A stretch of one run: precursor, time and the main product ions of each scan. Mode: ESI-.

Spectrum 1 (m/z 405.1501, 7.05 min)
peak_mz:
128.034 285.099 156.063 285.116 59.014 88.036 119.031 168.023 185.051 207.036
rel_int:
10000 10000 6665 6665 3333 3333 3333 3333 3333 3333

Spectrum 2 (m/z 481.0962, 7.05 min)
peak_mz:
285.114 128.034 175.022 225.043 233.075 307.116
rel_int:
10000 5000 5000 5000 5000 5000

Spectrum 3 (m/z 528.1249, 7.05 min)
peak_mz:
280.019 225.102 118.050 154.061 170.994 176.038 225.035 258.043 325.137 366.988 401.021 408.157 413.254 423.006 484.257
rel_int:
10000 7500 2500 2500 2500 2500 2500 2500 2500 2500 2500 2500 2500 2500 2500

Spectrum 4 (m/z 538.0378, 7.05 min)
peak_mz:
78.958 280.021 423.998 150.040 154.058 171.007 174.979 192.975 307.025 451.178 494.186 528.187
rel_int:
10000 10000 10000 5000 5000 5000 5000 5000 5000 5000 5000 5000

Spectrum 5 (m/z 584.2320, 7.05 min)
peak_mz:
540.259 148.966 181.059 280.019 283.086 312.940 344.970 406.952 424.945 464.182 468.275 494.977 540.285
rel_int:
10000 5000 5000 5000 5000 5000 5000 5000 5000 5000 5000 5000 5000

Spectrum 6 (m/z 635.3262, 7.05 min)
peak_mz:
515.276 635.333 545.287 485.253 584.285 605.291
rel_int:
10000 4270 2847 1423 1423 1423

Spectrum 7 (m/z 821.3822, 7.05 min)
peak_mz:
821.378 672.042 672.063 672.344 778.332 305.016 452.091 513.055 573.234 650.037 672.304 673.055 762.029 818.791
rel_int:
10000 2629 2629 1754 1754 877 877 877 877 877 877 877 877 877

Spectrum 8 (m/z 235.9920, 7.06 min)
peak_mz:
154.065 59.018 61.991 74.023 116.036 137.991
rel_int:
10000 6665 3333 3333 3333 3333

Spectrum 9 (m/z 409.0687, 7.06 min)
peak_mz:
180.065 80.962 86.022 110.068 167.989 193.954 277.020
rel_int:
10000 3333 3333 3333 3333 3333 3333

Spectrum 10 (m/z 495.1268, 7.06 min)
peak_mz:
114.052 114.058 185.051 128.034 167.043 171.007 185.070 203.052 203.070 212.135 225.039 225.054 247.029 247.080 247.093 255.171 280.017 304.058 336.246
rel_int:
10000 10000 10000 5000 5000 5000 5000 5000 5000 5000 5000 5000 5000 5000 5000 5000 5000 5000 5000

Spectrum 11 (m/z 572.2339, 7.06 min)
peak_mz:
572.239 408.171 528.200 408.152 452.190 308.092 291.064 351.143 453.171 471.189 114.052 128.037 211.081 251.074 269.070 280.014 325.122 328.039 391.133 409.171 438.156 452.217 528.055 529.195
rel_int:
10000 6704 5835 3743 3743 2805 1871 1871 1871 1871 936 936 936 936 936 936 936 936 936 936 936 936 936 936

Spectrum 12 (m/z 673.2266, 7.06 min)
peak_mz:
408.154 470.143 470.156 561.021 572.246 290.077 308.094 408.171 452.178 452.211 473.057 528.191 572.118 613.028 655.293 670.920
rel_int:
10000 10000 10000 10000 10000 5000 5000 5000 5000 5000 5000 5000 5000 5000 5000 5000

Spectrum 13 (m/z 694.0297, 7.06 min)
peak_mz:
367.012 470.125 517.121 528.200 572.226 651.012 673.044 673.346
rel_int:
10000 10000 10000 10000 10000 10000 10000 10000

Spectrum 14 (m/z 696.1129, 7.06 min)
peak_mz:
696.113 475.205 475.187 576.246 694.349 114.019 133.014 254.106 346.038 349.045 407.993 416.061 429.004 576.229
rel_int:
10000 1928 1284 1284 1284 642 642 642 642 642 642 642 642 642

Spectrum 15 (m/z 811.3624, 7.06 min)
peak_mz:
811.374 307.116 590.278 696.087 696.272 307.101 475.211 576.239 696.135 696.250 696.294 696.324 767.422
rel_int:
10000 4019 4019 4019 4019 2009 2009 2009 2009 2009 2009 2009 2009

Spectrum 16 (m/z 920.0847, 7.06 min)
peak_mz:
920.083 672.038 672.063 672.078 696.157 475.205 811.330 811.390 811.418 822.079 860.098 860.992
rel_int:
10000 1151 1151 1151 1151 575 575 575 575 575 575 575

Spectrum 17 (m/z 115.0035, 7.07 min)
peak_mz:
97.934
rel_int:
10000

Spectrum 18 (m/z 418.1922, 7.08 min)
peak_mz:
358.174 115.051 202.124 215.150 388.192 418.188 78.958 145.059 154.058 171.075 242.080 271.139 352.163 359.161 370.154 370.176 400.168
rel_int:
10000 6001 3999 3999 3999 3999 2000 2000 2000 2000 2000 2000 2000 2000 2000 2000 2000

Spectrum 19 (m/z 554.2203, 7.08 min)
peak_mz:
554.219 522.201 171.073 358.134 402.169 478.178 241.050 328.120 448.168 142.054 196.075 211.034 225.048 228.066 359.132 504.182 127.087 161.056 171.037 179.043 226.090 228.030 258.068 285.076 302.091 307.096 340.122 346.137 372.136 388.145 400.143 402.178 421.150 478.282 492.173 505.179
rel_int:
10000 1338 761 609 609 609 457 457 457 304 304 304 304 304 304 304 152 152 152 152 152 152 152 152 152 152 152 152 152 152 152 152 152 152 152 152

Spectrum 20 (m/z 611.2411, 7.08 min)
peak_mz:
554.219 611.234 554.195 119.032 522.204 89.019 171.079 220.088 225.043 225.094 358.118 390.141 446.949 446.979 478.184 513.099 522.217 554.315 609.332
rel_int:
10000 4990 2576 1718 1718 859 859 859 859 859 859 859 859 859 859 859 859 859 859

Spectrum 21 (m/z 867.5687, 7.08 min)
peak_mz:
867.556 611.244 823.550 554.235 611.220 611.265 823.526
rel_int:
10000 454 454 227 227 227 227

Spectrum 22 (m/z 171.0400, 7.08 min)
peak_mz:
72.993 78.960 96.967
rel_int:
10000 10000 10000

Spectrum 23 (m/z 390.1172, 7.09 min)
peak_mz:
153.067 89.026 151.045 208.076 329.093
rel_int:
10000 5000 5000 5000 5000

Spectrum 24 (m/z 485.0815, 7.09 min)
peak_mz:
225.045 78.956 323.022 96.963 154.056 155.066 176.044 177.042 210.995 241.006 245.028 259.015 295.936 320.969 340.159 370.163 438.185 455.213 455.258
rel_int:
10000 6664 6664 3332 3332 3332 3332 3332 3332 3332 3332 3332 3332 3332 3332 3332 3332 3332 3332

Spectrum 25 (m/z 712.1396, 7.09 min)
peak_mz:
712.130 680.116 306.085 128.033 304.045 304.067 328.044 346.054 408.004 445.029 548.004 681.105 682.419
rel_int:
10000 1176 588 294 294 294 294 294 294 294 294 294 294

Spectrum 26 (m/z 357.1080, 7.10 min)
peak_mz:
75.013 128.033 89.021 154.058 187.071 242.111 301.105 71.013 74.022 78.959 83.016 93.044 119.040 127.053 128.040 141.068 145.063 169.049 170.092 177.046 199.103 200.101 339.087
rel_int:
10000 10000 6665 6665 6665 6665 6665 3333 3333 3333 3333 3333 3333 3333 3333 3333 3333 3333 3333 3333 3333 3333 3333

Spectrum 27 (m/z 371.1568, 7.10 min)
peak_mz:
327.162 61.985 88.037 100.038 102.052 113.069 128.025 146.051 154.054 168.025 171.077 197.088 285.152 357.095
rel_int:
10000 5000 5000 5000 5000 5000 5000 5000 5000 5000 5000 5000 5000 5000

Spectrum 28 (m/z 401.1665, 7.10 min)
peak_mz:
146.048 241.126 59.015 128.034 154.059 170.095 225.054 115.004 131.041 132.022 171.083 225.037 228.108 241.135 242.113 313.141 357.127
rel_int:
10000 10000 6665 6665 6665 6665 6665 3333 3333 3333 3333 3333 3333 3333 3333 3333 3333

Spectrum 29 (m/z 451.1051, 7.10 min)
peak_mz:
185.056 376.158 406.153 128.037 225.045 436.155 144.085 174.080 203.062 284.120 302.127 316.114 328.123 346.140 346.156 349.124 364.108 388.129
rel_int:
10000 6001 6001 3999 3999 3999 2000 2000 2000 2000 2000 2000 2000 2000 2000 2000 2000 2000

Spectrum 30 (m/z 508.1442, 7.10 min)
peak_mz:
171.009 508.146 185.055 243.026 243.039 247.122 340.073 358.086 418.110 78.958 285.978 464.142 490.134 490.233
rel_int:
10000 3694 2463 2463 2463 2463 2463 2463 2463 1232 1232 1232 1232 1232

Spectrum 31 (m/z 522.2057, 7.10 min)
peak_mz:
522.201 358.137 478.190 402.155 328.128 492.208 211.036 258.070 228.063 241.041 302.100 196.069 161.061 205.085 275.096 372.141 421.147 448.153 104.038 245.083 285.073 301.119 388.137 430.168 460.152 504.191 74.023 113.036 131.047 253.095 311.108 315.133 340.117 430.157 432.167 461.144
rel_int:
10000 7056 4463 4236 1860 1615 1318 1302 1213 1019 740 635 537 537 537 537 537 537 430 430 430 430 430 430 430 430 323 323 323 323 323 323 323 323 323 323

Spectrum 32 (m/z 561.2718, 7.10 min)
peak_mz:
561.267 543.251 187.054 202.080 540.203 184.070 269.072 355.181 355.207 402.155 486.256 517.242 517.271 522.194 522.214 540.301 544.274 166.058 202.088 205.073 225.052 243.026 258.091 356.198 388.140 407.998 444.182 444.203 478.169 487.242 499.284 526.229 540.220 544.251
rel_int:
10000 4863 2036 2036 2036 1357 1357 1357 1357 1357 1357 1357 1357 1357 1357 1357 1357 679 679 679 679 679 679 679 679 679 679 679 679 679 679 679 679 679

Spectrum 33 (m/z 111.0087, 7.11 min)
peak_mz:
78.958
rel_int:
10000

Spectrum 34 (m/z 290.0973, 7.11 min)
peak_mz:
85.031 111.004 112.050 168.027
rel_int:
10000 1700 850 850

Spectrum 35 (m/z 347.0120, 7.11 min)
peak_mz:
78.959 265.008 113.027 59.014 154.058 328.992
rel_int:
10000 6001 3999 2000 2000 2000

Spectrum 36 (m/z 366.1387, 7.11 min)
peak_mz:
78.959 96.967 154.059 225.043 251.116
rel_int:
10000 10000 10000 10000 10000

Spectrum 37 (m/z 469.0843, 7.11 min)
peak_mz:
225.045 128.039 243.030 78.958 185.055 227.105 227.120 141.061 154.058 165.033 170.090 183.032 203.060 207.036 265.006 339.087 340.073 340.091 392.173
rel_int:
10000 2188 2188 1094 1094 1094 1094 547 547 547 547 547 547 547 547 547 547 547 547

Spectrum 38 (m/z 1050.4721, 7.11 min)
peak_mz:
1050.458 225.050 203.066 227.107 340.076
rel_int:
10000 1260 420 420 420

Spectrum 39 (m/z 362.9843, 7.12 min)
peak_mz:
78.960 154.059 243.019 59.014 108.054 243.032 259.015 264.994 281.007
rel_int:
10000 5000 5000 2500 2500 2500 2500 2500 2500

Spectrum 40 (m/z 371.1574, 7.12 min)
peak_mz:
242.115 59.015 78.960 88.042 113.066 128.034 146.046 171.079 173.090 199.069 224.104 225.092 243.023 288.874 327.164
rel_int:
10000 5000 5000 5000 5000 5000 5000 5000 5000 5000 5000 5000 5000 5000 5000

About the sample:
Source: Homo sapiens
MS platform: ABI Sciex 6600 TripleTOF
Genotype: circLARP2 knockout
Material: Cultured cells
Strain: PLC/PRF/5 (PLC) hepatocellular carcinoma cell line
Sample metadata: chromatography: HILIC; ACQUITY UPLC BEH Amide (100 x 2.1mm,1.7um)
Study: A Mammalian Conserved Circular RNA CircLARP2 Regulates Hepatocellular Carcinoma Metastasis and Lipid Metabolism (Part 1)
